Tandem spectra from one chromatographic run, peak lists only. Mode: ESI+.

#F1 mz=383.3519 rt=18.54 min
Tall [above 50% of base peak]: 381.3020 / 381.2769
Medium [15-50%]: 368.3406 / 367.3362 / 362.3444 / 347.3416 / 294.1296 / 284.2967 / 165.1644 / 161.1276

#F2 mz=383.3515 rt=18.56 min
Tall [above 50% of base peak]: 367.3370 / 362.1250 / 286.9113
Medium [15-50%]: 381.2319 / 311.2085 / 301.2213 / 217.0903 / 188.8934 / 159.1130 / 104.8732

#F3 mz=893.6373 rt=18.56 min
Tall [above 50% of base peak]: 781.4205
Medium [15-50%]: 890.5804 / 889.5811 / 782.4224 / 610.3345
Short [below 15%]: 891.5931 / 682.3580 / 646.3542 / 361.2885 / 301.0651

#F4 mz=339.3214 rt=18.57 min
Tall [above 50% of base peak]: 337.2658 / 337.1320 / 270.7287 / 242.1795 / 178.1504 / 173.1285 / 161.1328 / 113.1249 / 94.9359
Medium [15-50%]: 336.9862

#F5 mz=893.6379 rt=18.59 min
Tall [above 50% of base peak]: 889.5833 / 781.4245
Medium [15-50%]: 890.5922 / 782.4249 / 683.3602 / 682.3493 / 646.3464 / 539.2435 / 421.2292 / 411.2137

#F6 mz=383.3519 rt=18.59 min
Tall [above 50% of base peak]: 381.2972 / 351.8828 / 347.2583 / 255.2105 / 239.9214 / 233.0323 / 165.1649 / 139.0174 / 131.0851 / 46.9651

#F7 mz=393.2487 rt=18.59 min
Tall [above 50% of base peak]: 391.3000 / 391.2540 / 391.2045 / 372.1973 / 337.7951 / 265.9565 / 219.0954 / 187.0113 / 175.0801 / 113.9183

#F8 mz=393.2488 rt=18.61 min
Tall [above 50% of base peak]: 391.3245 / 391.2110 / 367.2108 / 331.1777 / 307.7429 / 257.1534 / 255.7574 / 167.0063 / 141.0024 / 121.0622

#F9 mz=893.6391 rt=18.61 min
Tall [above 50% of base peak]: 889.5807
Medium [15-50%]: 890.8390 / 890.5851 / 888.5770 / 782.4327 / 781.4240 / 657.3532 / 647.3436 / 646.3408 / 146.0066

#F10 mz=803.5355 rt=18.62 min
Tall [above 50% of base peak]: 619.3511 / 565.4251 / 522.4514 / 508.7451 / 421.2165 / 383.3087 / 359.3397 / 266.0359 / 255.0163 / 248.0314

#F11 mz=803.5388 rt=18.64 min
Tall [above 50% of base peak]: 800.7144 / 547.0762 / 455.3035 / 405.2279 / 403.2512 / 383.3139 / 343.1166 / 294.1777 / 266.0436 / 250.1638

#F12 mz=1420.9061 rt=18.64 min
Tall [above 50% of base peak]: 887.5648 / 706.9824 / 641.3482 / 542.8762 / 481.3498 / 468.2834 / 457.2846 / 311.2526 / 261.1192 / 145.0508

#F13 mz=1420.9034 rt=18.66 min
Tall [above 50% of base peak]: 1416.7855 / 1041.1997 / 832.4902 / 711.4230 / 541.2631 / 521.3452 / 514.3029 / 449.3265 / 350.1886 / 129.1504

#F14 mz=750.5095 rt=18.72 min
Tall [above 50% of base peak]: 343.2195 / 200.1278 / 172.1327
Medium [15-50%]: 750.5024 / 741.9213 / 741.4194 / 542.3396 / 471.2766 / 372.2220 / 371.2170

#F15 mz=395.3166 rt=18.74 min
Tall [above 50% of base peak]: 393.2081
Short [below 15%]: 375.4204 / 373.3524 / 349.1836 / 347.0188 / 343.7380 / 319.1401 / 277.2544 / 179.0385 / 120.1373

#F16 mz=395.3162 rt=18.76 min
Tall [above 50% of base peak]: 393.2118
Short [below 15%]: 393.2962 / 392.9123 / 379.3069 / 364.7207 / 327.2413 / 313.1654 / 219.0127 / 199.0742 / 193.9630

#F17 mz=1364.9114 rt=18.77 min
Tall [above 50% of base peak]: 1297.8584 / 976.9521 / 915.5982 / 888.5966 / 888.5529 / 887.5691 / 784.4141 / 755.7786 / 426.1774 / 109.1014

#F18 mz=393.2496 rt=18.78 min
Tall [above 50% of base peak]: 391.3377 / 367.1420 / 313.1592 / 277.2220 / 200.9854 / 199.1865 / 198.0113 / 195.1206 / 149.0257 / 111.1188

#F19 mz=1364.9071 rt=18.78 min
Tall [above 50% of base peak]: 1362.7490 / 916.5881 / 887.5441 / 710.4379 / 653.4670 / 506.3686 / 497.2825 / 372.9614 / 301.2002 / 299.2519

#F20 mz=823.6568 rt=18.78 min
Tall [above 50% of base peak]: 752.5353 / 540.4544 / 407.3386 / 353.2838 / 294.6938 / 291.2124 / 238.0382 / 200.1350 / 198.9310 / 147.0859

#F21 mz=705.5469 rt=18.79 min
Tall [above 50% of base peak]: 703.6324 / 605.3917 / 583.7341 / 529.2422 / 523.5027 / 445.1133 / 401.1962 / 361.0318 / 226.1475 / 224.0633

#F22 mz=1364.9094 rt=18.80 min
Tall [above 50% of base peak]: 1363.0135 / 1130.6471 / 960.5492 / 887.5978 / 728.6852 / 652.3584 / 557.3567 / 442.2847 / 350.0256 / 132.0163

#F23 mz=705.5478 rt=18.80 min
Tall [above 50% of base peak]: 702.4675 / 613.2324 / 557.3567 / 383.1618 / 371.1034 / 244.0791 / 209.1648 / 188.9703 / 170.1615 / 163.1452

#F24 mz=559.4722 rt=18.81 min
Tall [above 50% of base peak]: 557.4944 / 557.4377 / 455.3381 / 393.2946 / 357.7192 / 327.2017 / 287.1983 / 201.1548 / 187.1063
Medium [15-50%]: 349.0916

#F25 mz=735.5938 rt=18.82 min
Tall [above 50% of base peak]: 733.6387 / 732.8495 / 720.2910 / 651.4234 / 456.3027 / 371.2644 / 332.1234 / 322.9567 / 269.0486 / 214.1216

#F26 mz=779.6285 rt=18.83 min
Tall [above 50% of base peak]: 777.4261
Medium [15-50%]: 777.8730 / 776.5945 / 537.4780 / 339.2104 / 325.2119 / 251.1916 / 173.1314 / 122.1112 / 122.0123

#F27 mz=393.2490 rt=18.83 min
Tall [above 50% of base peak]: 391.3146 / 391.2266 / 362.7357 / 327.2269 / 172.1187 / 113.9777
Medium [15-50%]: 391.2708 / 391.1718 / 390.9577 / 375.3445

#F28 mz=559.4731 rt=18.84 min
Tall [above 50% of base peak]: 557.4606 / 536.8149 / 517.2761 / 513.3930 / 300.2582 / 261.1342 / 218.1095 / 217.1113 / 208.1386 / 129.9844

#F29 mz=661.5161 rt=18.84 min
Tall [above 50% of base peak]: 659.5706 / 659.5365 / 522.4619 / 521.4512 / 495.2710 / 375.3214
Medium [15-50%]: 650.2966 / 616.3514 / 486.7760 / 322.1598

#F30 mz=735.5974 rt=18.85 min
Tall [above 50% of base peak]: 733.6932 / 733.5703 / 733.5112 / 733.4380 / 732.7376 / 716.6837 / 441.3238 / 441.2919 / 403.2153 / 346.2560

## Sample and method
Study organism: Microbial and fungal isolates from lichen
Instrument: maXis
Preparation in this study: Agar plugs extracted with 4:1 ethyl acetate-methanol plus 0.1% TFA, sonicated, dried, resuspended in acetonitrile; UHPLC Kinetex C18 with water/acetonitrile formic acid gradient, maXis Q-TOF, ESI positive, data-dependent MS/MS.
Material: agar culture extract
Study: Lichen isolates
